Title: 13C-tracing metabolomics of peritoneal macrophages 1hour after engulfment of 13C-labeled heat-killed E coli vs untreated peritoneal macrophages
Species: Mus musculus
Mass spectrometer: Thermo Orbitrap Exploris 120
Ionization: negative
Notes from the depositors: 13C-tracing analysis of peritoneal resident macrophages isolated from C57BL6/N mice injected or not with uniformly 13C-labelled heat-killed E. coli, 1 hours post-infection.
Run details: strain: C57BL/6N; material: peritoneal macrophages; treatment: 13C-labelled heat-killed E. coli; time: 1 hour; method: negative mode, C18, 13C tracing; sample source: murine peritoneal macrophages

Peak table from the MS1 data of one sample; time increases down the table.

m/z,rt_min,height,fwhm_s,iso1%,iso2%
513.365,2.74,1.9e5,5,-,-
698.513,2.74,1.9e5,12,-,-
672.497,2.74,1.8e5,5,-,-
487.346,2.74,1.5e5,6,-,-
183.066,2.74,1.1e5,3,-,-
583.513,2.75,9.1e5,4,54,-
818.592,2.75,8.9e5,24,-,-
761.515,2.75,4.4e5,18,-,-
613.560,2.75,4.2e5,9,-,-
199.061,2.75,2.5e5,6,-,-
727.548,2.75,2.0e5,14,-,-
819.495,2.75,1.6e5,2,-,-
341.270,2.75,1.6e5,6,-,-
821.566,2.75,1.4e5,4,-,-
748.569,2.75,1.3e5,10,-,-
579.358,2.75,1.3e5,3,-,-
289.129,2.75,1.1e5,4,-,-
646.454,2.75,1.0e5,1,-,-
329.288,2.75,8.2e5,20,-,-
97.328,2.75,4.0e5,12,-,-
728.560,2.75,3.5e5,7,48,-
871.570,2.75,2.9e5,2,54,-
816.576,2.75,2.4e5,14,-,-
389.335,2.75,2.1e5,16,-,-
457.317,2.75,1.9e5,1,-,-
487.419,2.75,1.7e5,19,-,-
261.985,2.75,1.5e5,3,-,-
331.140,2.75,1.4e5,16,-,-
83.050,2.75,1.0e5,2,-,-
453.281,2.75,9.7e4,2,-,-
156.945,2.75,9.4e4,1,-,-
389.326,2.76,8.4e5,16,-,-
681.480,2.76,1.6e5,9,-,-
114.020,2.76,1.2e5,6,-,-
365.280,2.76,1.1e5,3,-,-
473.349,2.76,3.4e5,5,-,-
471.342,2.76,1.8e5,4,-,-
489.362,2.76,1.8e5,17,-,-
528.273,2.76,1.6e5,18,-,-
512.290,2.76,1.6e5,3,-,-
95.952,2.76,1.0e5,3,-,-
752.554,2.77,2.2e5,6,-,-
313.239,2.77,1.9e5,5,-,-
227.129,2.77,1.6e5,6,-,-
729.508,2.77,1.2e5,6,-,-
475.382,2.77,9.8e4,3,-,-
411.348,2.77,9.1e5,2,35,-
365.247,2.77,6.2e5,1,-,-
846.621,2.77,1.8e5,11,-,-
433.336,2.77,1.7e5,7,-,-
393.313,2.77,1.6e5,6,-,-
819.518,2.77,1.4e5,5,-,-
814.559,2.77,1.3e5,2,-,-
699.516,2.77,9.7e4,3,-,-
389.331,2.78,3.7e5,14,-,-
460.355,2.78,1.4e5,16,-,-
275.114,2.78,1.4e5,2,-,-
182.009,2.78,9.4e4,3,-,-
83.025,2.78,6.7e5,1,-,-
299.259,2.78,6.5e5,2,24,-
452.278,2.78,3.2e5,7,-,-
753.625,2.78,2.8e5,2,-,-
285.207,2.78,1.7e5,22,-,-
79.957,2.78,1.7e5,2,-,-
672.498,2.78,1.4e5,3,-,-
714.508,2.78,1.4e5,4,-,-
486.274,2.78,1.3e5,3,-,-
295.137,2.78,1.3e5,2,-,-
732.484,2.78,1.1e5,2,-,-
375.221,2.78,2.9e5,1,-,-
349.275,2.78,1.6e5,1,-,-
98.025,2.78,1.4e5,6,-,-
255.124,2.79,1.3e5,3,-,-
417.322,2.79,9.6e4,3,-,-
329.249,2.79,1.0e6,2,27,-
826.569,2.79,8.5e5,3,27,-
912.569,2.79,3.4e5,3,-,-
659.544,2.79,1.1e5,1,-,-
185.155,2.79,9.7e4,2,-,-
89.024,2.80,2.9e5,31,-,-
838.557,2.80,2.1e5,16,-,-
459.327,2.80,9.6e4,2,-,-
804.576,2.80,1.7e5,20,-,-
223.028,2.80,1.7e5,2,-,-
215.129,2.80,1.4e5,3,-,-
187.134,2.80,1.3e5,2,-,-
65.014,2.80,1.2e5,4,-,-
137.987,2.80,1.0e5,3,-,-
78.919,2.81,9.6e5,16,-,-
239.060,2.81,4.1e5,1,-,-
125.061,2.81,1.3e5,30,-,-
579.358,2.81,1.2e5,5,-,-
501.435,2.81,1.1e5,4,-,-
285.134,2.81,1.1e5,2,-,-
864.558,2.81,3.1e5,3,-,-
95.728,2.81,2.0e5,3,-,-
83.025,2.82,8.9e5,1,-,-
784.521,2.82,2.5e5,8,-,-
257.176,2.82,1.6e5,17,-,-
315.145,2.82,1.4e5,10,-,-
700.500,2.82,1.4e5,10,-,-
294.183,2.82,1.1e5,3,-,-
116.035,2.82,1.0e5,2,-,-
415.307,2.82,9.5e5,2,23,-
391.262,2.82,6.6e5,2,-,-
393.259,2.82,2.9e5,2,-,-
389.288,2.82,2.1e5,2,-,-
501.398,2.82,2.0e5,15,-,-
199.170,2.82,1.7e5,11,-,-
240.081,2.82,1.1e5,3,-,-
269.103,2.82,9.7e4,4,-,-
765.507,2.82,9.3e5,10,-,-
451.325,2.82,1.8e5,14,-,-
539.326,2.82,1.6e5,2,-,-
229.145,2.82,1.6e5,6,-,-
203.056,2.82,1.3e5,11,-,-
455.374,2.82,1.3e5,5,-,-
481.302,2.82,1.1e5,3,-,-
793.537,2.82,1.0e5,3,-,-
746.562,2.82,1.0e5,3,-,-
405.305,2.82,9.6e4,2,-,-
97.066,2.83,6.6e5,44,-,-
536.406,2.83,2.0e5,11,-,-
551.363,2.83,1.8e5,15,-,-
321.211,2.83,1.4e5,9,-,-
487.346,2.83,1.3e5,14,-,-
174.049,2.83,1.2e5,7,-,-
295.137,2.83,9.8e4,2,-,-
367.269,2.83,3.4e5,9,-,-
115.004,2.83,1.4e5,17,-,-
299.186,2.83,1.3e5,2,-,-
397.333,2.83,1.3e5,4,-,-
611.329,2.83,1.0e5,2,-,-
520.394,2.84,2.9e5,12,-,-
840.576,2.84,1.7e5,19,-,-
79.957,2.84,1.6e5,2,-,-
547.422,2.84,1.6e5,20,-,-
557.497,2.84,1.2e5,2,-,-
842.591,2.84,1.2e5,6,-,-
871.571,2.84,7.3e5,4,61,25
792.528,2.84,1.7e5,7,-,-
185.046,2.84,1.2e5,3,-,-
367.216,2.84,1.1e5,3,-,-
240.077,2.84,9.8e4,3,-,-
766.511,2.85,6.4e5,7,-,-
787.552,2.85,4.5e5,3,-,-
433.334,2.85,1.9e5,4,-,-
618.485,2.85,1.8e5,21,-,-
809.534,2.85,1.8e5,11,-,-
128.933,2.85,1.5e5,28,-,-
633.459,2.85,1.3e5,17,-,-
389.272,2.85,1.3e5,2,-,-
203.093,2.85,1.2e5,7,-,-
178.067,2.85,1.2e5,6,-,-
819.595,2.85,4.3e5,23,-,-
367.269,2.85,3.0e5,5,-,-
793.580,2.85,2.0e5,16,-,-
389.341,2.85,1.6e5,6,-,-
729.564,2.85,1.3e5,9,-,-
387.294,2.85,1.3e5,14,-,-
478.294,2.85,1.2e5,5,-,-
466.310,2.85,1.1e5,2,-,-
337.205,2.86,3.1e5,3,-,-
715.610,2.86,2.4e5,2,-,-
403.325,2.86,2.1e5,3,-,-
445.336,2.86,1.8e5,10,-,-
757.503,2.86,1.2e5,2,-,-
183.103,2.86,1.0e5,2,-,-
783.519,2.87,4.3e5,11,-,-
79.957,2.87,1.6e5,4,-,-
239.060,2.87,1.1e5,2,-,-
725.532,2.87,2.1e5,13,-,-
255.197,2.87,1.5e5,24,-,-
294.183,2.87,1.1e5,5,-,-
635.544,2.87,5.5e5,2,51,-
745.559,2.87,3.2e5,23,-,-
791.523,2.87,2.5e5,7,-,-
755.655,2.87,2.3e5,16,-,-
702.536,2.87,1.7e5,13,-,-
614.563,2.87,1.7e5,24,-,-
656.459,2.87,1.1e5,4,-,-
883.534,2.87,1.1e5,1,-,-
269.249,2.88,3.3e5,2,-,-
733.503,2.88,2.9e5,7,48,-
845.611,2.88,2.2e5,19,-,-
443.260,2.88,1.6e5,8,-,-
739.534,2.88,1.5e5,5,-,-
80.280,2.88,1.3e5,17,-,-
315.145,2.88,1.3e5,6,-,-
752.555,2.88,1.2e5,5,-,-
808.514,2.88,1.2e5,6,-,-
222.125,2.88,1.0e5,3,-,-
341.270,2.88,1.0e5,5,-,-
278.188,2.88,1.0e5,7,-,-
766.539,2.88,9.4e5,30,-,-
797.533,2.88,5.0e5,4,53,-
680.478,2.88,3.9e5,8,-,-
327.254,2.88,3.6e5,2,-,-
823.549,2.88,1.5e5,3,-,-
183.066,2.88,1.4e5,4,-,-
721.481,2.88,1.4e5,2,-,-
689.476,2.88,1.3e5,4,-,-
450.297,2.88,1.3e5,6,-,-
729.508,2.88,1.3e5,4,-,-
259.082,2.88,1.2e5,4,-,-
369.301,2.88,1.2e5,2,-,-
481.302,2.88,1.1e5,4,-,-
425.364,2.89,2.3e5,2,-,-
235.137,2.89,1.3e5,3,-,-
173.118,2.89,1.2e5,8,-,-
283.119,2.89,1.2e5,3,-,-
597.350,2.89,1.0e5,2,-,-
851.581,2.89,2.9e5,4,57,-
764.557,2.89,1.8e5,15,-,-
117.933,2.89,1.1e5,2,-,-
501.435,2.89,1.0e5,4,-,-
160.070,2.89,9.5e4,6,-,-
538.387,2.90,1.9e5,15,-,-
445.336,2.90,1.3e5,8,-,-
321.211,2.90,1.3e5,12,-,-
229.145,2.90,1.3e5,14,-,-
83.050,2.90,1.2e5,3,-,-
796.545,2.90,1.0e5,3,-,-
389.296,2.90,8.3e5,4,-,-
391.262,2.90,1.5e5,1,-,-
126.905,2.90,1.4e5,10,-,-
114.020,2.90,1.2e5,4,-,-
331.176,2.90,9.8e4,2,-,-
365.138,2.90,9.7e4,2,-,-
579.358,2.90,9.4e4,2,-,-
415.306,2.91,2.3e5,2,-,-
289.129,2.91,9.3e4,3,-,-
267.233,2.91,6.8e5,4,22,-
381.337,2.91,6.6e5,2,26,-
767.543,2.91,4.9e5,24,-,-
393.313,2.91,1.7e5,7,-,-
557.497,2.91,1.5e5,4,-,-
597.529,2.91,1.3e5,5,-,-
98.619,2.91,1.1e5,2,-,-
160.038,2.91,1.9e5,7,-,-
227.129,2.91,1.5e5,15,-,-
872.694,2.91,1.3e5,4,-,-
417.314,2.91,1.3e5,2,-,-
612.386,2.91,1.2e5,9,-,-
275.114,2.91,9.1e4,3,-,-
715.492,2.92,4.2e5,6,48,-
168.989,2.92,2.2e5,41,-,-
391.289,2.92,1.2e5,2,-,-
134.035,2.92,1.1e5,2,-,-
215.129,2.92,1.1e5,5,-,-
772.633,2.92,2.5e5,4,-,-
473.367,2.92,1.7e5,20,-,-
185.075,2.92,1.3e5,12,-,-
505.375,2.92,1.3e5,14,-,-
185.046,2.92,1.2e5,5,-,-
603.448,2.92,1.1e5,6,-,-
241.145,2.92,1.1e5,6,-,-
305.216,2.92,1.0e5,8,-,-
140.986,2.93,1.2e5,3,-,-
116.972,2.93,9.6e4,2,-,-
367.269,2.93,2.7e5,6,-,-
768.620,2.93,1.5e5,3,-,-
390.295,2.93,1.1e5,2,-,-
804.612,2.93,9.1e4,2,-,-
389.322,2.94,5.7e5,3,-,-
534.354,2.94,2.2e5,15,-,-
98.025,2.94,1.3e5,5,-,-
451.292,2.94,1.1e5,5,-,-
839.560,2.94,9.3e4,4,-,-
770.627,2.94,1.9e5,5,-,-
726.508,2.94,1.9e5,4,-,-
776.578,2.94,1.6e5,5,-,-
399.097,2.94,1.6e5,1,-,-
739.534,2.94,1.3e5,8,-,-
278.188,2.94,9.3e4,6,-,-
583.513,2.95,1.5e5,2,-,-
129.056,2.95,7.8e5,1,-,-
253.217,2.95,5.4e5,3,26,-
365.280,2.95,1.3e5,9,-,-
299.259,2.95,1.0e5,8,-,-
95.976,2.95,9.8e4,7,-,-
389.287,2.96,2.4e5,2,-,-
635.544,2.96,1.1e5,1,-,-
299.186,2.96,1.1e5,3,-,-
317.161,2.96,1.0e5,5,-,-
305.249,2.96,7.8e5,2,17,-
222.125,2.96,1.5e5,5,-,-
500.279,2.96,1.1e5,6,-,-
202.970,2.96,1.0e5,2,-,-
129.056,2.96,7.5e5,3,-,-
465.431,2.96,1.2e5,4,-,-
182.010,2.96,9.9e4,3,-,-
282.283,2.97,8.7e5,2,-,-
661.560,2.97,6.8e5,2,48,-
389.296,2.97,6.3e5,2,-,-
614.586,2.97,3.9e5,2,-,-
283.287,2.97,3.1e5,2,-,-
280.277,2.97,2.4e5,2,-,-
281.280,2.97,2.1e5,1,-,-
612.579,2.97,1.4e5,1,-,-
192.083,2.97,1.2e5,5,-,-
313.238,2.97,1.1e5,5,-,-
515.282,2.97,1.1e5,2,-,-
367.242,2.97,3.0e5,2,-,-
79.957,2.97,2.6e5,2,-,-
788.524,2.97,1.2e5,9,-,-
146.035,2.97,1.0e5,3,-,-
329.161,2.97,9.9e4,3,-,-
315.181,2.97,8.9e4,5,-,-
391.289,2.98,1.4e5,5,-,-
240.077,2.98,1.1e5,6,-,-
389.342,2.99,1.5e5,8,-,-
362.282,2.99,1.3e5,3,-,-
127.076,2.99,1.2e5,11,-,-
242.221,2.99,9.1e4,2,-,-
389.273,3.00,1.4e5,3,-,-
558.402,3.00,1.0e5,4,-,-
290.775,3.00,1.2e5,4,-,-
183.103,3.00,1.0e5,3,-,-
367.270,3.00,3.2e5,5,-,-
871.570,3.01,4.8e5,4,49,-
341.270,3.01,4.7e5,2,31,-
97.328,3.01,2.8e5,3,-,-
842.591,3.01,1.1e5,2,-,-
369.301,3.01,1.2e5,5,-,-
794.570,3.01,1.1e5,3,-,-
203.056,3.01,1.1e5,2,-,-
648.469,3.01,1.0e5,4,-,-
239.060,3.01,9.6e4,2,-,-
136.892,3.02,9.5e5,1,-,-
178.067,3.02,1.5e5,10,-,-
515.281,3.02,1.1e5,2,-,-
145.087,3.02,9.8e4,2,-,-
311.157,3.02,9.4e4,7,-,-
129.056,3.02,7.7e5,2,-,-
341.137,3.02,1.0e5,5,-,-
285.134,3.02,9.8e4,3,-,-
820.563,3.02,9.7e4,4,-,-
757.503,3.02,9.3e4,1,-,-
741.508,3.03,7.1e5,8,55,-
328.184,3.03,1.6e5,28,-,-
745.530,3.03,1.4e5,12,-,-
846.621,3.03,1.4e5,9,-,-
173.118,3.03,1.2e5,20,-,-
183.066,3.03,9.9e4,6,-,-
714.508,3.03,9.8e4,4,-,-
542.301,3.03,9.7e4,1,-,-
301.166,3.03,9.4e4,6,-,-
872.695,3.03,9.2e4,3,-,-
603.448,3.03,1.1e5,2,-,-
539.326,3.03,1.1e5,3,-,-
241.145,3.03,1.1e5,2,-,-
362.281,3.03,9.7e4,2,-,-
136.892,3.04,7.5e5,1,-,-
367.269,3.04,3.0e5,8,-,-
79.957,3.04,1.7e5,2,-,-
285.098,3.04,1.3e5,3,-,-
367.216,3.04,1.2e5,12,-,-
306.201,3.04,1.2e5,13,-,-
315.181,3.04,1.1e5,4,-,-
197.082,3.04,9.6e4,2,-,-
189.040,3.04,9.0e4,3,-,-
915.588,3.04,4.0e5,5,37,-
450.297,3.04,1.3e5,2,-,-
752.557,3.04,9.8e4,8,-,-
411.348,3.04,9.1e4,8,-,-
369.267,3.05,1.4e5,6,-,-
389.326,3.05,5.2e5,11,-,-
641.591,3.05,1.5e5,2,-,-
135.042,3.05,9.5e4,4,-,-
227.056,3.05,9.1e4,3,-,-
724.526,3.06,2.5e5,4,-,-
331.140,3.06,1.1e5,2,-,-
112.999,3.06,9.1e4,1,-,-
342.199,3.06,9.3e4,4,-,-
242.176,3.07,2.7e5,3,-,-
369.259,3.07,2.5e5,19,-,-
312.299,3.07,1.9e5,4,-,-
481.331,3.07,1.8e5,9,-,-
401.141,3.07,1.6e5,2,-,-
339.182,3.07,1.0e5,3,-,-
369.301,3.07,9.0e4,5,-,-
587.339,3.07,9.1e5,27,38,50
561.438,3.07,6.4e5,2,41,-
65.170,3.07,3.6e5,2,-,-
596.348,3.07,3.1e5,3,-,-
789.591,3.07,2.1e5,1,-,-
446.170,3.07,2.1e5,8,-,-
119.976,3.07,2.0e5,35,-,-
601.582,3.07,2.0e5,3,-,-
588.528,3.07,1.9e5,2,-,-
821.566,3.07,1.6e5,18,-,-
315.145,3.07,1.4e5,14,-,-
792.528,3.07,1.2e5,1,-,-
409.163,3.07,1.1e5,2,-,-
259.082,3.07,1.1e5,5,-,-
317.251,3.07,1.1e5,2,-,-
236.092,3.07,8.9e4,5,-,-
269.280,3.08,6.7e5,2,-,-
495.318,3.08,6.1e5,2,-,-
